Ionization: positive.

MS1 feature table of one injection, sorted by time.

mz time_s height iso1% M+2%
706.701 971 5.6e1 - -
528.541 971 3.8e1 - -
573.504 972 3.6e1 - -
735.736 972 2.5e1 - -
588.553 972 9.2e1 - -
563.532 973 6.7e1 - -
625.638 973 4.7e1 - -
770.814 973 2.4e1 - -
611.605 974 6.6e1 - -
659.612 974 5.6e1 - -
143.962 974 5.4e1 - -
570.453 974 2.6e1 - -
702.684 974 6.3e1 - -
614.561 975 7.8e1 - -
643.590 975 7.0e1 - -
663.626 975 6.4e1 - -
629.567 975 5.0e1 - -
146.986 975 3.6e1 - -
147.944 975 2.5e1 - -
472.484 975 2.3e1 - -
558.502 975 5.2e1 - -
621.594 976 8.9e1 - -
526.533 976 8.5e1 - -
510.498 976 8.1e1 - -
551.531 976 6.5e1 - -
111.520 976 3.4e1 - -
527.526 976 3.3e1 - -
654.556 976 3.1e1 - -
605.571 976 8.2e1 - -
591.568 976 8.1e1 - -
603.563 976 7.3e1 - -
577.541 976 7.0e1 - -
760.810 976 3.0e1 - -
683.603 976 2.8e1 - -
566.880 976 2.2e1 - -
688.663 977 6.7e1 - -
544.502 977 4.3e1 - -
533.475 977 3.3e1 - -
709.684 977 2.9e1 - -
540.400 977 1.9e1 - -
